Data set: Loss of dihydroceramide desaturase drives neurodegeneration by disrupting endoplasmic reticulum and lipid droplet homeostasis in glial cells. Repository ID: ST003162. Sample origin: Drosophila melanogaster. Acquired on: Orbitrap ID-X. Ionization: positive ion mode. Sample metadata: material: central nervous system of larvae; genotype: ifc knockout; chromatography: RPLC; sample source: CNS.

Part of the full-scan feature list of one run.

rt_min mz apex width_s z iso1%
0.22 338.342 6.3e5 3 1 23
0.26 225.207 2.0e6 5 1 13
0.26 253.239 7.4e5 12 1 14
0.26 208.181 4.8e5 6 1 14
0.26 396.899 3.3e5 57 - -
0.26 418.881 3.2e5 5 - -
0.27 572.863 4.1e5 31 - -
0.31 255.945 2.9e5 33 1 4
0.36 259.168 7.7e5 5 1 13
0.60 374.917 4.0e5 58 - -
0.65 352.935 9.6e5 59 - -
0.65 550.881 5.1e5 30 1 4
0.65 726.845 3.0e5 30 - -
1.24 664.116 7.6e5 4 1 22
1.26 485.358 2.8e6 4 1 28
1.26 243.183 8.4e5 4 2 27
1.26 348.070 7.2e5 3 1 12
1.26 521.335 7.0e5 2 1 30
1.26 441.332 3.1e5 4 - -
1.27 384.772 1.1e6 2 2 53
1.27 308.091 6.9e5 2 1 12
1.27 258.110 3.2e5 2 1 9
1.27 499.374 5.9e5 2 1 29
1.28 204.123 9.8e5 5 1 10
1.28 382.866 3.4e5 2 - -
1.28 262.907 3.2e5 5 - -
1.31 572.637 4.4e5 2 - -
1.31 632.593 3.8e5 2 - -
1.31 288.860 3.7e5 4 - -
1.31 422.788 3.6e5 4 - -
1.31 630.596 3.5e5 2 - -
1.31 690.552 3.3e5 2 - -
1.31 364.829 3.2e5 4 - -
1.31 480.747 3.0e5 4 - -
1.31 512.682 3.0e5 3 - -
1.31 222.889 9.5e5 4 - -
1.31 456.720 9.0e5 3 - -
1.31 398.761 8.4e5 3 - -
1.31 280.847 7.9e5 3 - -
1.31 302.196 7.2e5 5 1 14
1.31 340.803 6.6e5 3 - -
1.31 338.806 6.3e5 3 - -
1.31 514.679 6.1e5 3 - -
1.31 256.821 6.1e5 3 - -
1.31 396.764 6.1e5 3 - -
1.31 432.694 5.9e5 2 - -
1.31 430.697 5.6e5 2 - -
1.31 458.717 5.2e5 3 - -
1.31 454.723 5.1e5 3 - -
1.31 282.844 5.1e5 4 - -
1.31 516.676 4.9e5 3 - -
1.31 254.824 4.7e5 3 - -
1.31 284.889 4.4e5 5 - -
1.31 574.634 4.3e5 2 - -
1.31 314.779 4.3e5 3 - -
1.31 490.652 4.3e5 2 - -
1.31 423.064 4.1e5 4 1 14
1.31 400.759 3.9e5 3 - -
1.31 372.738 3.9e5 2 - -
1.31 342.847 3.7e5 4 - -
1.31 488.655 3.4e5 2 - -
1.31 224.886 3.4e5 4 - -
1.31 434.691 3.4e5 2 - -
1.31 374.735 3.2e5 2 - -
1.31 492.649 2.9e5 2 - -
1.33 202.180 5.3e6 6 1 13
1.33 392.796 4.6e5 3 - -
1.34 365.105 2.8e6 5 1 14
1.34 400.827 7.9e5 3 - -
1.34 302.829 5.6e5 4 - -
1.34 528.770 5.3e5 3 - -
1.34 206.894 4.7e5 3 - -
1.34 596.758 4.4e5 3 - -
1.34 216.196 4.3e5 4 1 11
1.34 304.826 4.0e5 4 - -
1.34 460.783 3.9e5 3 - -
1.34 344.866 3.8e5 3 - -
1.34 390.799 3.8e5 3 - -
1.34 526.773 3.6e5 3 - -
1.34 594.761 3.4e5 3 - -
1.34 586.729 3.2e5 3 - -
1.34 208.891 3.2e5 3 - -
1.34 654.716 3.0e5 2 - -
1.34 518.742 3.0e5 3 - -
1.34 214.006 2.9e5 4 - -
1.35 216.923 3.9e6 3 1 2
1.35 352.898 1.3e6 3 - -
1.35 410.856 1.3e6 3 - -
1.35 546.831 8.9e5 3 1 7
1.35 478.844 8.7e5 3 1 5
1.35 412.853 8.4e5 3 - -
1.35 244.871 7.5e5 4 - -
1.35 402.824 7.1e5 3 - -
1.35 312.858 6.0e5 3 - -
1.35 342.869 5.9e5 3 - -
1.35 536.802 5.8e5 3 - -
1.35 468.815 5.4e5 3 - -
1.35 604.790 5.4e5 3 - -
1.35 470.812 5.2e5 3 - -
1.35 538.799 5.1e5 3 - -
1.35 606.787 4.6e5 3 - -
1.35 354.895 4.2e5 3 - -
1.35 672.777 3.6e5 3 - -
1.35 664.745 3.3e5 3 - -
1.35 232.917 3.3e5 4 - -
1.35 226.951 5.6e6 3 1 4
1.35 420.885 1.7e6 3 1 5
1.35 430.914 1.6e6 3 1 7
1.35 488.872 1.3e6 3 1 7
1.35 219.083 1.2e6 3 1 7
1.35 362.926 1.1e6 3 1 6
1.35 556.860 1.1e6 3 1 8
1.35 498.901 8.9e5 3 1 8
1.35 614.818 7.1e5 3 1 8
1.35 692.835 5.1e5 3 1 8
1.35 322.887 4.9e5 4 - -
1.35 682.806 4.9e5 3 - -
1.35 254.899 4.9e5 4 - -
1.35 674.774 3.7e5 3 - -
1.35 684.803 3.3e5 3 - -
1.35 516.820 2.9e5 3 - -
1.36 624.847 7.5e5 3 1 9
1.36 566.889 7.0e5 3 1 8
1.36 634.876 4.5e5 3 1 13
1.36 750.793 3.3e5 3 - -
1.36 760.822 3.1e5 3 - -
1.37 272.186 1.2e6 5 1 16
1.37 525.288 3.9e5 5 - -
1.37 569.314 3.0e5 5 - -
1.38 476.307 3.3e5 5 - -
1.38 316.212 5.4e6 6 1 18
1.38 393.210 4.6e5 4 1 16
1.38 481.262 4.2e5 5 1 22
1.38 437.236 3.9e5 5 1 23
1.39 349.183 8.4e5 4 1 16
1.39 520.333 3.3e5 5 1 24
1.40 305.157 5.1e6 3 1 12
1.40 261.131 2.5e7 3 1 11
1.40 217.105 2.3e7 3 1 0
1.40 277.105 4.3e6 6 1 12
1.40 239.149 3.4e6 3 1 11
1.40 233.079 2.7e6 5 1 9
1.40 218.108 2.0e6 3 1 2
1.40 321.131 1.4e6 6 1 14
1.40 283.175 7.8e5 3 1 12
1.40 365.157 5.5e5 3 1 16
1.40 284.207 4.5e5 10 1 14
1.40 300.202 4.2e5 3 1 9
1.40 287.127 3.8e5 2 - -
1.40 409.183 3.8e5 3 1 16
1.40 432.280 3.7e5 4 - -
1.40 453.210 3.4e5 3 1 21
1.40 344.228 3.1e5 3 1 14
1.49 391.780 3.7e5 6 2 50
1.52 215.125 2.2e6 7 1 10
1.52 330.228 6.6e5 6 1 17
1.52 231.099 5.2e5 6 1 10
1.52 289.162 3.2e5 7 1 14
1.52 228.232 3.2e5 7 1 16
1.55 599.390 1.4e6 6 1 33
1.55 526.361 4.3e5 7 1 23
1.61 273.167 9.6e5 2 - -
1.61 223.090 7.8e5 5 1 11
1.61 613.406 6.3e5 3 1 34
1.61 327.073 5.7e5 3 1 17
1.63 273.167 9.5e5 3 1 13
1.65 441.788 1.6e6 5 2 55
1.65 882.568 8.9e5 4 1 52
1.65 533.369 3.3e5 5 2 61
1.69 430.244 5.3e6 3 1 23
1.69 331.209 3.7e5 4 1 18
1.70 440.863 3.3e5 37 1 3
1.78 273.102 3.4e5 3 1 21
1.85 220.935 4.5e5 62 - -
1.85 242.917 3.3e5 41 - -
1.85 592.406 7.2e5 8 1 33
1.87 471.073 1.8e6 4 1 22
1.87 205.079 8.7e6 5 1 0
1.87 206.083 1.0e6 5 1 6
1.91 308.028 3.5e5 7 - -
1.91 636.432 3.3e5 8 1 32
1.94 548.379 1.2e6 4 1 32
1.94 576.411 4.8e5 4 1 32
1.95 504.353 1.3e6 4 1 30
1.95 532.384 9.0e5 4 1 33
1.95 418.881 4.5e5 60 - -
1.97 460.327 5.4e5 4 1 29
1.98 488.358 8.4e5 4 1 26
1.98 396.899 5.4e5 99 1 3
1.98 594.845 3.3e5 81 - -
2.00 460.269 3.4e5 4 1 26
2.01 713.422 8.5e5 4 1 39
2.02 583.879 4.8e5 9 2 37
2.04 583.377 6.9e5 9 1 26
2.04 299.121 4.1e5 6 1 19
2.05 296.118 5.3e5 4 1 23
2.05 219.095 3.7e5 5 1 13
2.05 281.111 3.0e5 6 1 17
2.07 246.243 5.3e5 5 1 15
2.16 346.222 5.8e5 4 1 19
2.17 415.212 8.5e6 4 1 27
2.17 502.316 4.1e6 4 1 33
2.17 516.332 1.3e6 4 1 32
2.18 460.269 1.9e7 4 1 29
2.18 488.301 1.7e6 5 1 32
2.18 432.238 1.5e6 4 1 25
2.18 459.249 3.5e5 4 - -
2.18 458.254 8.2e5 4 1 28
2.18 270.316 7.6e5 4 1 19
2.28 612.351 3.2e5 4 1 31
2.29 595.324 1.3e6 4 1 30
2.30 700.403 2.7e6 4 1 35
2.30 744.429 2.4e6 4 1 38
2.30 639.351 1.9e6 4 1 32
2.30 656.377 1.9e6 4 1 33
2.30 788.456 1.5e6 4 1 40
2.30 683.377 1.2e6 4 1 35
2.30 832.482 6.4e5 4 1 41
2.30 727.403 6.0e5 4 1 33
2.30 684.408 5.3e5 4 1 37
2.30 728.435 5.2e5 4 1 36
2.30 772.461 3.7e5 4 1 43
2.33 432.251 3.4e5 5 1 22
2.38 460.269 1.7e6 6 1 30
2.38 415.212 1.1e6 7 1 26
2.43 304.300 9.8e5 5 1 22
2.63 498.804 4.5e5 5 2 55
2.63 245.111 3.1e5 5 1 15
2.82 298.347 1.1e6 6 1 21
3.05 722.469 3.3e5 5 1 37
3.08 972.646 5.2e5 5 1 48
3.08 495.340 4.8e5 5 2 58
3.09 678.442 5.9e5 5 1 35
3.12 928.620 1.1e6 5 1 49
3.12 473.327 6.3e5 5 2 54
3.13 634.416 9.4e5 5 1 38
3.13 662.448 2.9e5 4 1 32
3.16 884.594 2.4e6 5 1 48
3.16 590.390 1.2e6 5 1 32
3.16 451.314 3.2e5 5 2 48
3.18 618.421 4.0e5 5 1 37
3.18 868.599 6.2e5 4 1 44
3.19 840.568 6.1e6 5 1 45
3.19 546.364 1.8e6 5 1 31
3.19 574.395 7.2e5 5 1 35
3.23 796.541 1.5e7 4 1 45
3.23 530.369 2.1e6 4 1 29
3.23 502.338 2.0e6 4 1 29
3.23 824.573 1.6e6 4 1 44
3.23 507.293 3.9e5 4 1 26
3.27 486.343 1.9e6 5 - -
3.27 458.311 7.4e5 5 1 27
3.30 752.515 2.7e7 4 1 43
3.30 780.547 2.5e6 4 1 42
3.30 442.316 2.1e6 3 1 28
3.30 487.346 6.1e5 5 - -
3.30 414.285 5.1e5 3 1 22
3.30 773.445 4.7e5 4 1 39
3.30 757.471 3.9e5 4 1 36
3.30 398.290 6.2e5 4 1 18
3.33 708.489 2.6e7 5 1 41
3.33 736.520 3.4e6 4 1 42
3.33 729.418 5.7e5 4 1 42
3.33 713.444 4.5e5 4 1 40
3.35 332.331 5.0e5 7 1 22
3.40 664.463 6.1e7 3 1 38
3.40 692.494 5.9e6 3 1 40
3.40 685.392 1.0e6 3 1 34
3.40 669.418 9.3e5 3 1 37
3.44 620.437 9.4e7 3 1 36
3.44 648.468 1.5e7 2 1 38
3.44 641.366 2.0e6 2 1 33
3.44 625.392 1.6e6 2 1 38
3.44 690.515 5.1e5 2 1 37
3.44 603.410 4.3e5 3 1 54
3.44 647.448 3.8e5 2 - -
3.44 676.499 3.0e5 2 1 35
3.46 581.810 9.0e5 1 - -
3.46 405.847 4.7e5 1 1 17
3.46 603.793 2.9e5 1 - -
3.48 576.410 2.0e8 2 1 33
3.48 604.442 2.4e7 3 1 35
3.48 597.340 2.6e6 3 1 36
3.48 581.366 2.5e6 3 1 31
3.48 620.467 5.3e5 2 - -
3.48 786.774 3.7e5 2 - -
3.48 603.421 3.3e5 3 - -
3.48 770.809 3.2e5 14 - -
3.50 559.384 9.1e5 4 1 33
3.50 646.489 5.4e5 3 - -
3.53 352.935 1.8e6 4 - -
3.53 581.811 9.7e5 1 - -
3.53 374.917 7.3e5 4 - -
3.53 550.881 6.8e5 99 1 5
3.53 255.945 5.1e5 2 - -
3.53 220.935 5.0e5 2 - -
3.53 405.847 4.7e5 1 1 20
3.53 390.882 3.2e5 4 - -
3.53 412.864 3.2e5 10 - -
3.54 726.845 4.2e5 82 - -
3.55 532.384 7.6e7 6 1 31
3.55 515.358 1.7e6 5 1 29
3.55 553.314 1.1e6 5 1 30
3.58 560.416 1.8e7 5 1 33
3.58 602.463 4.6e5 4 1 41
3.58 532.407 2.9e5 3 - -
3.58 537.340 1.3e6 6 1 29
3.60 488.358 7.9e7 3 1 28
3.60 516.389 3.0e7 3 1 30
3.60 493.314 2.8e6 2 1 29
3.60 558.437 1.1e6 3 1 30
3.60 509.288 7.7e5 3 1 33
3.60 544.421 5.8e5 3 1 26
3.60 748.827 4.9e5 3 1 4
3.60 572.452 3.9e5 3 1 37
3.60 281.295 3.3e5 3 1 18
3.61 471.332 4.1e6 3 1 29
3.66 581.811 6.3e5 1 1 8
3.67 444.332 5.2e7 3 1 27
3.67 472.363 4.9e7 3 1 29
3.67 427.305 8.7e6 3 1 27
3.67 514.410 1.6e6 3 1 30
3.67 449.287 1.6e6 3 1 28
3.67 500.395 8.0e5 3 1 36
3.67 315.180 5.2e5 3 1 13
3.67 528.426 4.6e5 3 1 33
3.67 458.348 4.4e5 2 1 20
3.67 465.261 3.8e5 3 1 25
3.69 572.863 7.7e5 220 - -
3.69 528.899 3.8e5 122 - -
3.73 428.337 2.7e7 3 1 27
3.73 400.306 1.7e7 3 1 24
3.73 383.279 5.7e6 3 1 24
3.73 470.384 1.9e6 3 1 36
3.73 456.368 1.1e6 3 1 27
3.73 271.154 9.2e5 3 1 15
3.73 405.261 8.9e5 4 1 22
3.73 484.400 6.0e5 3 1 34
3.74 418.353 4.6e5 4 1 32
3.78 384.311 4.1e6 6 1 25
3.78 356.280 2.6e6 5 1 22
3.78 426.358 4.2e5 5 1 30
3.78 227.128 4.1e5 5 1 14
3.90 284.331 5.0e5 8 1 20
3.90 326.378 4.6e5 7 1 23
4.15 418.353 3.4e5 5 1 24
4.54 454.293 3.8e5 6 1 25
5.62 358.368 2.6e6 8 1 23
5.80 312.363 5.5e5 9 1 21
6.02 618.379 1.7e6 7 1 41
6.02 576.332 1.2e6 7 1 39
6.02 632.395 6.0e5 7 1 45
6.02 531.274 5.8e5 7 1 35
6.02 604.363 5.6e5 6 1 38
6.65 608.392 3.0e5 10 1 33
6.72 504.390 4.1e5 6 1 27
6.94 682.363 8.3e6 5 1 40
6.94 654.332 5.2e6 5 1 36
6.94 724.410 3.4e6 5 1 43
6.94 738.426 2.9e6 6 1 43
6.94 637.305 2.3e6 5 1 38
6.94 680.348 1.4e6 5 1 30
6.95 710.395 7.2e5 5 1 38
6.95 702.494 3.0e5 5 1 41
7.58 714.605 4.3e5 6 1 43
7.58 732.616 3.4e5 6 1 45
7.73 440.410 4.2e6 7 1 30
8.16 431.384 5.0e5 6 1 28
8.23 546.400 5.6e5 6 1 32
8.35 582.207 5.9e5 6 1 41
8.36 371.101 4.3e5 6 1 21
8.37 554.176 5.9e5 6 1 41
8.72 431.384 3.5e5 7 - -
9.96 220.935 3.0e5 411 - -
9.98 770.668 5.7e5 5 1 49
9.98 788.678 4.3e5 11 1 55
10.02 748.595 6.9e5 6 - -
10.02 765.602 6.0e5 6 1 47
10.02 769.647 5.1e5 8 - -
10.02 746.595 3.5e5 6 - -
10.02 739.606 9.5e5 6 - -
10.02 443.268 4.3e5 9 1 24
10.02 801.576 2.9e5 7 1 45
10.03 566.846 4.0e5 7 1 5
10.04 352.935 1.0e6 10 1 3
10.04 573.226 4.1e5 10 1 28
10.04 390.882 3.1e5 9 - -
10.04 726.845 3.0e5 10 1 6
10.04 381.298 3.0e6 6 1 23
10.04 747.592 1.5e6 6 - -
10.04 742.637 6.8e5 6 1 45
10.04 341.305 5.4e5 7 1 23
10.04 760.647 5.3e5 7 1 46
10.04 740.609 4.3e5 6 - -
10.04 359.316 4.3e5 7 1 21
10.08 622.444 3.0e5 8 - -
10.66 468.441 1.7e6 8 1 32
10.68 628.195 1.3e6 6 1 53
10.68 656.226 6.0e5 6 1 54
11.90 418.881 3.6e5 240 - -
